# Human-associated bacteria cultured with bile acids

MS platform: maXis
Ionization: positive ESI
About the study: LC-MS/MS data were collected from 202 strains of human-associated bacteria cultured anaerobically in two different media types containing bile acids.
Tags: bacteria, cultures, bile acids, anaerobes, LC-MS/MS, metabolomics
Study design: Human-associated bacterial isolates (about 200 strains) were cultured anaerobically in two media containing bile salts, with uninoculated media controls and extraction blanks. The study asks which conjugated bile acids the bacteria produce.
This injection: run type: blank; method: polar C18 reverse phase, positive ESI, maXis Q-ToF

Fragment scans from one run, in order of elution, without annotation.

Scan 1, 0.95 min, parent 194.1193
{"peaks": [[84.9595, 13], [90.9756, 6], [107.0496, 52], [120.9825, 7], [122.9744, 7], [124.9937, 9], [135.0437, 100], [136.9294, 8], [140.9508, 5], [141.8866, 9], [143.0671, 8], [160.9102, 6], [162.9654, 7], [172.9599, 8]]}

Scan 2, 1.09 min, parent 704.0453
{"peaks": [[81.0355, 11], [83.0625, 14], [84.9557, 9], [214.9162, 11], [259.2027, 8], [298.8680, 13], [401.3574, 8], [458.2326, 10], [459.8874, 10], [566.9600, 9], [575.8362, 7], [602.0192, 18], [622.0383, 18], [644.0070, 100], [645.0196, 10], [645.9863, 9], [651.3587, 9], [686.9905, 8]]}

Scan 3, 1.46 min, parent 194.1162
{"peaks": [[107.0490, 49], [108.0356, 5], [108.0503, 7], [111.0383, 5], [116.9290, 6], [118.0231, 6], [118.9409, 7], [135.0433, 100], [135.0968, 7], [136.0482, 9], [156.9823, 6], [162.0563, 6], [165.0296, 6], [165.9005, 6], [168.9218, 7], [182.9064, 4]]}

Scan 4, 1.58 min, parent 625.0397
{"peaks": [[289.9420, 1], [331.9532, 2], [351.9598, 2], [393.9713, 2], [413.9767, 1], [415.9721, 2], [455.9866, 2], [475.9964, 4], [477.9889, 5], [540.0060, 15], [541.0085, 2], [558.0165, 4], [622.0294, 100], [623.0324, 18]]}

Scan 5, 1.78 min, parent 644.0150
{"peaks": [[251.1623, 11], [270.0303, 10], [303.9351, 10], [351.9596, 11], [372.9330, 10], [383.9177, 11], [393.9670, 18], [422.8255, 11], [432.4387, 10], [486.2525, 13], [518.0102, 12], [518.7982, 11], [540.0229, 12], [582.0100, 20], [602.0262, 100], [603.0289, 28], [639.9578, 10], [644.0104, 31]]}

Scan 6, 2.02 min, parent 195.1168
{"peaks": [[84.9581, 7], [85.9639, 11], [95.0490, 7], [96.9965, 9], [107.0491, 74], [108.0521, 10], [118.9484, 8], [124.0834, 10], [135.0429, 100], [136.0514, 14], [138.9648, 7], [148.1125, 7], [164.9894, 14], [168.9242, 7], [174.9719, 6], [176.9839, 6], [186.9384, 11], [193.0159, 10]]}

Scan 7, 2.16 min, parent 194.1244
{"peaks": [[83.0060, 6], [84.9585, 8], [97.0776, 8], [98.9746, 7], [106.0284, 9], [107.0526, 24], [108.0563, 12], [112.9915, 5], [116.9611, 5], [122.0203, 5], [124.1138, 7], [130.9418, 6], [135.0439, 100], [136.0474, 7], [140.9842, 6], [150.9703, 5], [170.9637, 6], [180.9668, 6]]}

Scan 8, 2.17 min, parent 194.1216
{"peaks": [[80.9915, 4], [81.0603, 7], [98.9746, 5], [99.0057, 6], [107.0500, 60], [112.0070, 7], [118.0320, 7], [118.9559, 8], [122.0185, 5], [135.0444, 100], [136.0479, 28], [137.0370, 4], [137.0609, 6], [157.0112, 6], [168.9202, 4], [169.1354, 6], [192.1124, 5], [194.1195, 23]]}

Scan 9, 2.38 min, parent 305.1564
{"peaks": [[82.0625, 6], [84.0797, 6], [84.9620, 9], [125.0980, 5], [151.9578, 6], [154.9392, 5], [157.0141, 9], [158.9258, 11], [161.0138, 6], [162.9154, 5], [176.8992, 7], [186.9179, 5], [213.0904, 6], [224.8727, 6], [227.0594, 6], [234.9327, 6], [236.1375, 7], [305.1547, 100]]}

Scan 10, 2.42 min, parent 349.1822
{"peaks": [[83.0591, 8], [141.1043, 9], [157.0166, 9], [167.0328, 12], [184.0973, 9], [224.9858, 10], [240.0013, 10], [258.9131, 10], [263.0623, 11], [267.9433, 10], [271.9332, 9], [282.1835, 10], [292.9836, 10], [303.1784, 13], [307.1555, 9], [312.9554, 11], [336.0715, 15], [349.1844, 100]]}

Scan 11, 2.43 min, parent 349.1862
{"peaks": [[84.0802, 10], [84.9574, 6], [138.9895, 7], [157.0963, 5], [167.9377, 6], [175.0278, 5], [181.9785, 7], [197.0490, 5], [204.8997, 6], [211.9110, 5], [222.9709, 7], [225.9832, 9], [247.0692, 7], [247.9308, 7], [265.9484, 6], [317.8524, 6], [329.9326, 7], [349.1852, 100]]}

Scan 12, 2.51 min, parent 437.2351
{"peaks": [[81.9620, 8], [84.0786, 8], [108.9894, 9], [120.0814, 7], [121.0281, 7], [128.1062, 7], [165.0505, 7], [200.9526, 7], [231.9322, 7], [244.0801, 7], [314.3822, 7], [333.1290, 9], [356.9533, 7], [361.1544, 8], [375.2219, 7], [377.2050, 9], [396.4175, 8], [437.2375, 100]]}

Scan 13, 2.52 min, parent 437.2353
{"peaks": [[85.0867, 6], [110.9762, 12], [172.0917, 8], [196.9007, 8], [238.8834, 9], [242.8570, 9], [272.9940, 7], [284.8045, 6], [304.8929, 7], [304.9796, 7], [317.2126, 7], [331.9871, 9], [363.0329, 7], [384.8242, 7], [425.3004, 6], [430.2407, 6], [435.1893, 9], [437.2329, 100]]}

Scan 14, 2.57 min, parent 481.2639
{"peaks": [[84.9590, 7], [99.9053, 11], [102.0536, 8], [220.9432, 9], [223.1754, 8], [224.9322, 8], [234.9382, 7], [282.9028, 15], [290.9297, 9], [317.9091, 9], [320.8873, 7], [348.9654, 7], [379.1096, 8], [398.9897, 7], [405.9148, 8], [415.9377, 8], [435.8020, 9], [481.2605, 100]]}

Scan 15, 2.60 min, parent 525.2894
{"peaks": [[188.1085, 9], [225.1427, 12], [245.0683, 12], [270.1184, 15], [296.9672, 9], [304.9929, 10], [308.8333, 9], [315.9078, 20], [322.9790, 17], [328.2872, 9], [336.8481, 8], [343.9941, 10], [358.1332, 9], [370.8802, 9], [389.1326, 8], [399.1734, 9], [462.9354, 18], [525.2827, 100]]}

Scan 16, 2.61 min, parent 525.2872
{"peaks": [[120.0813, 9], [149.0230, 9], [155.1202, 10], [174.0867, 8], [208.1440, 8], [226.9478, 8], [270.1601, 9], [290.8828, 9], [301.0998, 7], [303.0119, 9], [336.0482, 12], [399.3276, 10], [404.9532, 12], [427.9603, 8], [479.1946, 10], [509.3076, 9], [523.2766, 9], [525.2819, 100]]}

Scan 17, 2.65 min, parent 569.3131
{"peaks": [[84.0803, 73], [113.0601, 81], [129.1004, 87], [226.8320, 69], [237.9436, 61], [239.1554, 55], [263.1074, 55], [309.1556, 67], [316.9459, 56], [332.1747, 67], [338.6891, 67], [341.0633, 59], [342.7967, 72], [395.2173, 100], [398.2202, 67], [401.0566, 57], [440.8139, 64], [463.9338, 92]]}

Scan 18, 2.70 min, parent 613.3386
{"peaks": [[84.0432, 7], [173.0127, 9], [240.9510, 10], [248.9430, 10], [250.9430, 7], [254.1741, 7], [284.9852, 9], [303.0536, 8], [316.1960, 7], [376.9169, 10], [424.8558, 10], [425.0115, 8], [431.4118, 15], [442.1444, 10], [470.9689, 11], [484.7743, 9], [520.0470, 10], [613.3326, 100]]}

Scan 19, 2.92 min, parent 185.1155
{"peaks": [[84.9593, 100], [87.9243, 9], [93.0716, 8], [95.0291, 10], [97.9694, 29], [98.9754, 9], [101.9484, 18], [102.9679, 11], [109.0480, 15], [110.9534, 11], [113.9647, 11], [118.9705, 10], [131.9739, 9], [133.0667, 9], [138.0577, 12], [141.9558, 14], [158.9905, 9], [173.9050, 8]]}

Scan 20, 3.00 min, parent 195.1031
{"peaks": [[84.9611, 15], [91.0527, 7], [107.0498, 59], [116.0002, 5], [126.9354, 6], [135.0437, 100], [136.0492, 19], [144.9626, 4], [154.0758, 6], [156.0081, 10], [161.0280, 7], [168.9269, 4], [170.9647, 7], [188.9270, 7], [193.0657, 7], [193.1037, 6]]}

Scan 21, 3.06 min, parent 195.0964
{"peaks": [[83.9390, 6], [84.9591, 5], [98.0601, 11], [100.9410, 6], [107.0112, 5], [107.0495, 23], [107.9401, 7], [108.0501, 9], [115.9535, 4], [123.0900, 6], [135.0442, 100], [136.0455, 7], [136.9306, 6], [149.0876, 6], [153.1026, 5], [165.0340, 7], [169.1286, 5], [183.0720, 5]]}

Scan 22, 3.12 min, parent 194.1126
{"peaks": [[80.0461, 7], [97.9885, 12], [107.0487, 77], [107.1006, 3], [107.9261, 5], [124.0891, 5], [126.9338, 5], [128.9616, 7], [135.0438, 100], [135.0888, 6], [135.1668, 3], [136.0424, 5], [150.9732, 4], [151.0346, 5], [155.0526, 7], [157.0523, 6], [166.9536, 7], [175.1241, 5]]}

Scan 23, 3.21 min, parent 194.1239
{"peaks": [[105.0645, 4], [107.0495, 45], [108.0549, 14], [117.9339, 5], [119.0492, 4], [121.0045, 4], [121.0272, 4], [130.9690, 5], [131.0224, 7], [131.0856, 4], [134.9221, 5], [135.0437, 100], [136.9517, 4], [139.0369, 5], [150.9754, 4], [167.1209, 4], [175.0592, 4], [176.9632, 3]]}

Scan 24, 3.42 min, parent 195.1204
{"peaks": [[83.9282, 6], [91.0523, 11], [98.0599, 7], [98.9711, 5], [98.9855, 5], [107.0494, 58], [109.0305, 4], [116.0042, 5], [120.9527, 6], [121.0678, 4], [134.9457, 6], [135.0427, 100], [136.0476, 5], [138.9549, 5], [140.9520, 4], [153.0759, 5], [161.0732, 6], [178.8916, 7]]}

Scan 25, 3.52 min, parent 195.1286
{"peaks": [[91.0528, 7], [96.9933, 8], [107.0499, 45], [121.0739, 7], [129.9235, 8], [133.0010, 8], [134.8762, 7], [135.0447, 100], [136.0477, 14], [137.0884, 8], [141.1435, 7], [154.8944, 4], [161.0717, 5], [164.9646, 5], [175.0262, 8], [184.9189, 7], [189.0460, 7]]}

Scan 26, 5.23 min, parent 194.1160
{"peaks": [[79.0532, 10], [84.9595, 13], [97.9911, 5], [105.0688, 5], [107.0493, 41], [107.0885, 5], [108.9801, 3], [110.9718, 7], [119.0842, 4], [126.0433, 8], [129.0216, 5], [135.0441, 100], [136.0511, 5], [151.0594, 7], [152.9309, 6], [172.8643, 5], [173.8886, 4], [175.0662, 7]]}

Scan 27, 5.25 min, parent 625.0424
{"peaks": [[289.9429, 1], [331.9536, 2], [351.9626, 2], [393.9732, 4], [413.9785, 1], [415.9764, 3], [455.9892, 3], [475.9940, 3], [477.9896, 4], [478.9878, 1], [540.0057, 17], [541.0085, 2], [558.0190, 5], [622.0275, 100], [623.0303, 17]]}

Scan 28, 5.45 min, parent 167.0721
{"peaks": [[84.9596, 100], [86.9565, 4], [95.0516, 13], [97.0641, 3], [98.0597, 4], [103.0547, 6], [109.0290, 4], [110.8607, 2], [111.0901, 2], [120.0840, 7], [121.0262, 12], [121.0899, 3], [124.0843, 8], [125.1105, 4], [150.9183, 3], [163.0888, 3], [165.0468, 3]]}

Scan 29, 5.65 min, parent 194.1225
{"peaks": [[84.9597, 10], [86.9546, 8], [106.0761, 10], [107.0148, 9], [107.0492, 58], [115.9997, 8], [130.0864, 7], [131.0910, 8], [134.0631, 9], [134.9241, 8], [135.0445, 100], [136.0472, 8], [137.0486, 6], [148.9023, 7], [153.0639, 7], [161.0493, 7], [173.9272, 5], [183.9119, 7]]}

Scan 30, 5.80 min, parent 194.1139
{"peaks": [[81.0331, 7], [98.9864, 7], [107.0489, 52], [114.9174, 8], [116.0028, 10], [116.9340, 9], [123.0820, 9], [135.0437, 100], [136.0477, 16], [136.0975, 11], [143.9996, 6], [152.0733, 9], [152.0946, 7], [165.1053, 11], [194.1168, 5]]}

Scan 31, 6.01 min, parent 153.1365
{"peaks": [[79.0527, 7], [80.0478, 5], [82.0634, 8], [84.9561, 6], [93.0472, 10], [98.0567, 5], [112.0960, 7], [123.0907, 9], [124.0792, 6], [136.0269, 7], [148.9724, 7], [153.1383, 100]]}

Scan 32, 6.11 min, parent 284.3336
{"peaks": [[79.0534, 50], [110.9552, 93], [117.0655, 54], [123.1191, 65], [165.0230, 50], [210.2199, 100]]}

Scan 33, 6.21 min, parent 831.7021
{"peaks": [[90.9768, 11], [105.1082, 7], [146.9821, 7], [166.0857, 7], [184.0735, 100], [200.9561, 12], [226.9498, 19], [329.2148, 9], [440.7997, 7], [480.2113, 8], [488.8858, 7], [491.8069, 9], [496.2557, 7], [500.8501, 7], [652.7863, 9], [723.0250, 7], [780.3544, 8], [831.6991, 11]]}

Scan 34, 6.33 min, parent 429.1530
{"peaks": [[90.9760, 100], [97.1001, 10], [123.0879, 6], [128.9543, 24], [129.0507, 8], [144.9923, 17], [158.9626, 25], [163.1496, 7], [198.0929, 8], [222.0194, 8], [226.9494, 13], [231.1451, 6], [311.2932, 89], [312.3002, 24], [360.0181, 11], [411.1983, 8], [412.2279, 7], [413.2389, 6]]}

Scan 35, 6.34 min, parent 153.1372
{"peaks": [[79.0544, 7], [96.0773, 11], [98.0825, 4], [110.0709, 13], [111.0814, 8], [124.0930, 6], [125.1052, 13], [126.1080, 4], [153.1384, 100]]}

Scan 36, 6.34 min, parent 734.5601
{"peaks": [[125.0010, 14], [184.0746, 100], [185.0746, 12], [190.9235, 8], [200.9495, 13], [226.9478, 5], [262.8450, 5], [313.2109, 6], [348.8916, 4], [352.9539, 5], [398.2568, 6], [426.2058, 5], [429.1611, 4], [434.2659, 5], [536.7847, 5], [587.0096, 7], [598.0336, 5], [715.4001, 4]]}

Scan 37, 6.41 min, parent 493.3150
{"peaks": [[128.9577, 2], [142.0622, 2], [148.0883, 2], [155.0750, 2], [157.0775, 2], [176.0362, 2], [220.9413, 2], [238.9493, 2], [240.2356, 2], [243.1181, 2], [287.1623, 3], [353.3073, 3], [361.2428, 3], [381.1851, 3], [384.7764, 2], [429.2275, 2], [490.9806, 3], [493.3141, 100]]}

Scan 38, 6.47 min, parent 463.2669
{"peaks": [[86.0979, 9], [106.9641, 7], [127.0383, 7], [142.9361, 5], [191.1818, 5], [207.0320, 6], [226.0424, 6], [251.1668, 9], [307.0212, 7], [309.2187, 6], [359.2244, 7], [360.2231, 12], [377.2184, 6], [391.1584, 5], [395.3342, 7], [447.3514, 7], [461.2872, 12], [463.2655, 100]]}

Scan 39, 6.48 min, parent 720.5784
{"peaks": [[77.0477, 6], [117.0911, 6], [124.9992, 10], [140.0314, 7], [158.9645, 6], [174.9560, 13], [184.0733, 100], [200.9507, 19], [203.0176, 7], [272.1031, 7], [310.9281, 15], [320.8689, 6], [326.9215, 7], [365.1926, 7], [378.9111, 12], [542.4770, 6], [577.5268, 6], [666.4796, 14]]}

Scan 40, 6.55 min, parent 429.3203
{"peaks": [[75.0257, 3], [90.9759, 28], [95.0839, 3], [129.0690, 3], [158.9650, 9], [182.8947, 3], [184.1270, 4], [184.8860, 3], [208.9268, 4], [226.9534, 7], [277.1878, 2], [316.2577, 3], [324.3191, 3], [325.3315, 3], [342.1128, 3], [422.2650, 3], [427.2966, 5], [429.3214, 100]]}

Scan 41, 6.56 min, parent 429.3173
{"peaks": [[90.9768, 32], [102.0560, 2], [134.0708, 3], [158.9596, 5], [161.0097, 3], [167.9961, 3], [182.1538, 2], [191.0686, 3], [198.1823, 2], [226.9475, 4], [261.1323, 3], [293.2062, 4], [312.3031, 3], [324.3320, 3], [383.3025, 2], [427.1097, 2], [427.2968, 10], [429.3201, 100]]}

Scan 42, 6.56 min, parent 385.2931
{"peaks": [[112.0129, 3], [135.1218, 4], [147.0630, 3], [149.0413, 4], [184.8930, 4], [185.0797, 4], [200.0074, 5], [209.0132, 6], [223.0581, 4], [225.0452, 21], [252.8651, 4], [267.0881, 3], [281.0487, 3], [285.0204, 4], [297.2160, 4], [299.0598, 13], [355.0525, 3], [385.2937, 100]]}

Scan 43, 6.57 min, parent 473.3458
{"peaks": [[89.0575, 7], [167.9937, 7], [178.9477, 4], [200.9493, 17], [251.0987, 9], [276.2687, 6], [307.2609, 3], [342.8177, 7], [365.2103, 5], [383.2245, 5], [399.2866, 4], [415.2969, 4], [416.2957, 5], [417.3359, 6], [431.1858, 7], [473.3447, 100]]}

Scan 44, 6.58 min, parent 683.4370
{"peaks": [[90.9769, 7], [107.9640, 8], [158.9570, 10], [192.1673, 8], [226.9570, 9], [236.9518, 9], [244.7468, 8], [379.9539, 9], [380.2484, 7], [381.0719, 12], [500.1524, 8], [513.3159, 8], [550.9626, 7], [573.8012, 9], [667.6564, 11], [680.4672, 7], [681.4110, 8], [683.4306, 100]]}

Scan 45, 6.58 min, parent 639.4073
{"peaks": [[99.0766, 10], [140.8970, 10], [141.9634, 8], [160.9708, 9], [200.9515, 17], [226.9519, 8], [227.9565, 11], [264.2704, 11], [309.1740, 13], [352.9059, 13], [377.2494, 11], [418.0697, 10], [436.0743, 10], [437.1913, 12], [481.4341, 9], [484.2500, 9], [636.4225, 14], [639.4064, 100]]}

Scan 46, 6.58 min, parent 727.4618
{"peaks": [[128.9538, 17], [144.9306, 11], [184.0736, 27], [216.9205, 15], [226.9624, 13], [252.8788, 12], [320.8762, 22], [379.2576, 11], [421.1264, 9], [469.4141, 9], [542.4882, 43], [543.4919, 11], [658.6498, 9], [666.4934, 26], [686.4728, 9], [725.5004, 12], [725.5642, 27], [727.4658, 100]]}

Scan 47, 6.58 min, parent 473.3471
{"peaks": [[93.0688, 9], [158.9657, 4], [170.0983, 6], [184.8829, 5], [189.0151, 6], [200.9503, 14], [244.1347, 3], [257.1093, 4], [270.1775, 4], [284.8475, 5], [319.2437, 4], [337.0692, 4], [378.1482, 6], [423.9891, 4], [471.2970, 4], [473.3463, 100]]}

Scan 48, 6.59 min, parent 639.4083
{"peaks": [[90.9758, 9], [129.0495, 12], [158.9629, 14], [184.0694, 11], [200.9494, 13], [226.9503, 8], [229.1739, 10], [308.3517, 12], [317.3203, 8], [366.9174, 10], [425.2126, 10], [454.9746, 11], [458.4879, 9], [607.3838, 10], [620.4021, 11], [636.5432, 11], [637.3612, 12], [639.4108, 100]]}

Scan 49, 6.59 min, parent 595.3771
{"peaks": [[103.0402, 25], [155.0106, 29], [184.8899, 45], [200.9550, 31], [248.9095, 27], [252.8778, 87], [262.9859, 43], [320.8657, 100], [325.1739, 27], [327.0362, 29], [342.7716, 29], [404.9748, 33], [415.7771, 24], [475.2941, 29], [478.2010, 25], [513.3854, 23], [539.3303, 29], [570.7376, 27]]}

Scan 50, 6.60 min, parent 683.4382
{"peaks": [[111.0814, 7], [118.9690, 8], [221.0830, 6], [226.2249, 7], [226.9514, 7], [228.0574, 7], [253.1043, 11], [264.2605, 7], [315.2033, 8], [343.1247, 6], [345.2521, 8], [357.0013, 9], [391.2191, 8], [411.0942, 6], [492.3347, 9], [530.1161, 9], [541.2480, 9], [683.4371, 100]]}

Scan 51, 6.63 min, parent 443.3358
{"peaks": [[142.1189, 3], [156.1354, 3], [184.8893, 5], [204.9108, 4], [205.0820, 3], [264.8627, 3], [277.1111, 2], [342.9930, 5], [343.2363, 2], [344.1302, 5], [440.4395, 2], [441.3147, 2], [443.3360, 100]]}

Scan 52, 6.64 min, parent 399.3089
{"peaks": [[87.0991, 4], [128.9523, 13], [184.8875, 4], [218.9453, 4], [264.2678, 12], [284.8137, 4], [284.8425, 6], [313.1818, 6], [327.2388, 4], [365.2042, 3], [379.0754, 5], [397.2877, 10], [399.3100, 100]]}

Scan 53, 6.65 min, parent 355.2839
{"peaks": [[77.0058, 7], [80.9816, 8], [81.0000, 7], [83.0857, 8], [86.0946, 7], [101.0426, 7], [115.0609, 11], [119.0502, 9], [120.0498, 9], [133.0663, 9], [184.8885, 15], [221.1530, 7], [225.1323, 7], [254.8567, 7], [265.2798, 10], [302.0692, 7], [338.3400, 7], [355.2840, 100]]}

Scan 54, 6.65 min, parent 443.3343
{"peaks": [[110.0199, 1], [128.9509, 2], [184.1035, 1], [208.9353, 2], [262.8624, 1], [275.1039, 2], [313.1796, 2], [325.3319, 2], [334.1300, 1], [358.1215, 2], [385.2966, 4], [398.8823, 2], [440.3332, 1], [441.3156, 10], [441.4726, 2], [443.3348, 100]]}

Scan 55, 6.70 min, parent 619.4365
{"peaks": [[125.9912, 9], [204.9745, 6], [248.9794, 11], [289.9382, 15], [292.9268, 8], [331.9478, 6], [393.9749, 36], [411.9788, 8], [413.9850, 10], [415.9723, 13], [455.9905, 17], [457.9785, 6], [475.9891, 17], [477.9942, 38], [540.0076, 100], [541.0096, 18], [558.0197, 47], [619.4406, 64]]}

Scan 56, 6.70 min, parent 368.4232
{"peaks": [[87.0443, 6], [129.0934, 7], [147.1184, 5], [184.0741, 4], [184.8886, 13], [241.0101, 6], [268.1230, 5], [305.1271, 6], [307.1468, 4], [349.2929, 6], [368.4276, 100]]}

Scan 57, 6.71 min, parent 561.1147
{"peaks": [[84.0889, 12], [90.9732, 15], [119.0460, 13], [216.9447, 14], [218.9129, 12], [303.2627, 14], [310.9931, 12], [311.2683, 15], [356.8115, 12], [396.3279, 13], [445.2485, 15], [459.1531, 17], [558.3427, 12], [558.3914, 15], [559.2242, 18], [559.4055, 16], [559.5145, 49], [561.1106, 100]]}

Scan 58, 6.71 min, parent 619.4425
{"peaks": [[123.9933, 6], [289.9449, 12], [311.9567, 5], [333.9515, 5], [351.9639, 7], [353.9581, 10], [393.9736, 17], [395.9671, 6], [413.9768, 10], [415.9715, 8], [455.9907, 23], [457.9890, 6], [475.9953, 18], [477.9855, 37], [540.0079, 100], [541.0148, 6], [558.0121, 27], [619.4391, 29]]}

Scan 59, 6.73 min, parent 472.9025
{"peaks": [[137.1312, 11], [170.0510, 11], [175.1340, 10], [184.8946, 8], [194.9284, 13], [200.9521, 100], [213.0542, 11], [226.9513, 10], [269.0710, 13], [311.9362, 10], [315.1773, 15], [335.1582, 10], [366.8284, 8], [424.8635, 11], [428.1862, 11], [441.1975, 8], [457.3285, 10], [470.3539, 32]]}

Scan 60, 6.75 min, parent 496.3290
{"peaks": [[90.9745, 53], [158.9652, 100], [162.9106, 14], [166.0875, 14], [175.1506, 11], [204.0646, 12], [226.9515, 68], [230.2439, 28], [329.2015, 11], [330.0972, 11], [356.1781, 12], [359.2545, 15], [365.0256, 12], [493.3177, 15], [494.2208, 13], [494.4735, 19], [494.5693, 22], [496.3313, 48]]}

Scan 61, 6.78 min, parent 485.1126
{"peaks": [[90.9756, 12], [118.9661, 9], [167.1073, 10], [182.8939, 11], [184.0730, 13], [199.1437, 11], [216.9254, 10], [228.2308, 11], [255.2302, 10], [276.0148, 9], [283.2635, 14], [288.1602, 12], [300.1660, 10], [429.2812, 11], [447.2993, 10], [482.2768, 10], [483.2660, 8], [485.1108, 100]]}

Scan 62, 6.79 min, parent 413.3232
{"peaks": [[95.0781, 6], [114.1009, 10], [119.0893, 9], [180.1101, 7], [184.0725, 10], [185.0754, 5], [238.1187, 13], [256.2614, 7], [264.2664, 5], [284.8177, 8], [297.2251, 8], [388.1841, 8], [410.4619, 5], [411.3086, 10], [411.3614, 6], [413.3260, 100]]}

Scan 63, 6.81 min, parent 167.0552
{"peaks": [[83.0589, 9], [103.0559, 10], [104.0598, 9], [120.0821, 16], [123.0821, 10], [124.0505, 7], [124.0883, 100], [125.0803, 6], [126.0664, 9], [132.0806, 7], [133.0126, 18], [138.1097, 9]]}

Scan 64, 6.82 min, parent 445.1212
{"peaks": [[128.9524, 4], [148.0640, 9], [149.0477, 8], [167.0586, 11], [184.8925, 4], [195.1143, 4], [211.0309, 4], [214.0671, 4], [225.0442, 5], [239.0913, 4], [262.1380, 4], [331.1143, 5], [341.0245, 4], [360.0248, 2], [443.3358, 100]]}

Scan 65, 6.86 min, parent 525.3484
{"peaks": [[90.9758, 34], [138.0982, 17], [182.8890, 21], [184.8960, 50], [242.2509, 25], [252.8723, 100], [253.8811, 19], [320.0948, 20], [320.8677, 24], [321.8717, 20], [321.9500, 24], [357.1483, 32], [407.2922, 25], [450.5164, 19], [452.6588, 18], [522.5964, 93], [523.6089, 44], [523.8228, 18]]}

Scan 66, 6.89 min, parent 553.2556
{"peaks": [[90.9758, 7], [128.9510, 10], [153.0867, 8], [184.8929, 9], [216.9284, 8], [226.9514, 15], [284.8121, 12], [294.8656, 7], [379.1429, 7], [517.3950, 8], [550.3720, 9], [550.6271, 64], [550.7631, 7], [551.2343, 9], [551.3430, 7], [551.5948, 8], [551.6347, 31], [553.2584, 100]]}

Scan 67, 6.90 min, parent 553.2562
{"peaks": [[117.0901, 6], [148.9382, 6], [156.0137, 7], [181.0794, 6], [184.8921, 8], [209.1201, 7], [216.9205, 8], [263.1642, 6], [279.1903, 7], [315.1211, 6], [353.2753, 10], [411.0014, 7], [419.1781, 22], [550.6289, 68], [551.3517, 7], [551.3906, 6], [551.6302, 17], [553.2561, 100]]}

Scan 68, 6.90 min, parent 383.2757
{"peaks": [[86.0966, 4], [107.0835, 2], [135.1161, 6], [167.0717, 7], [175.0421, 4], [182.8956, 4], [225.0027, 4], [245.0005, 4], [251.0252, 3], [281.0928, 4], [283.1151, 6], [298.2432, 3], [309.3274, 4], [317.1946, 4], [343.2162, 4], [383.2799, 100]]}

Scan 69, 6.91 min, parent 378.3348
{"peaks": [[90.9762, 11], [94.0266, 14], [128.9530, 10], [137.1288, 13], [177.0904, 16], [184.8861, 7], [203.1772, 7], [209.0808, 5], [232.0374, 9], [309.1674, 8], [378.3359, 100]]}

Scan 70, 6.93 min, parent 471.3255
{"peaks": [[109.0265, 4], [129.9904, 5], [144.9166, 4], [200.9551, 23], [215.0860, 5], [232.0614, 4], [265.8622, 4], [266.8607, 4], [269.0769, 4], [291.0847, 5], [299.2314, 5], [311.1109, 4], [326.2543, 4], [359.1479, 4], [366.2035, 4], [469.2380, 7], [469.3022, 7], [471.3300, 100]]}

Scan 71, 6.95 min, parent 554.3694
{"peaks": [[90.9743, 27], [122.9472, 13], [216.9264, 32], [253.9636, 11], [267.1521, 11], [282.8183, 12], [283.2712, 19], [284.8296, 19], [284.9095, 11], [285.0244, 12], [355.1879, 14], [371.2470, 16], [414.9853, 11], [486.2749, 11], [551.3157, 15], [551.5400, 20], [551.6266, 73], [554.3723, 100]]}

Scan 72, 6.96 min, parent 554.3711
{"peaks": [[137.0570, 10], [169.0461, 11], [215.0956, 10], [216.9369, 10], [221.1501, 11], [226.9543, 24], [277.1037, 9], [311.2987, 10], [365.1490, 11], [469.2485, 11], [486.1132, 9], [508.2515, 8], [535.3726, 10], [550.5818, 10], [551.3459, 9], [551.6319, 45], [552.6339, 15], [554.3723, 100]]}

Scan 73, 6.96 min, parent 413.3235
{"peaks": [[83.0858, 7], [90.9761, 6], [113.0561, 6], [124.9999, 5], [178.0674, 6], [184.9856, 6], [217.1059, 5], [220.9599, 5], [221.1503, 5], [223.0917, 6], [249.1408, 6], [265.2696, 5], [344.1197, 6], [371.1613, 6], [388.3133, 5], [396.3231, 7], [411.2654, 7], [413.3270, 100]]}

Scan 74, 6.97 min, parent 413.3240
{"peaks": [[119.0853, 8], [123.0394, 6], [127.1106, 8], [179.1420, 6], [184.0819, 7], [219.1014, 8], [328.1994, 6], [344.1273, 8], [344.2212, 16], [346.2484, 5], [349.2085, 5], [349.4145, 5], [353.1865, 5], [363.0063, 6], [372.1714, 6], [409.9207, 6], [411.0995, 5], [413.3234, 100]]}
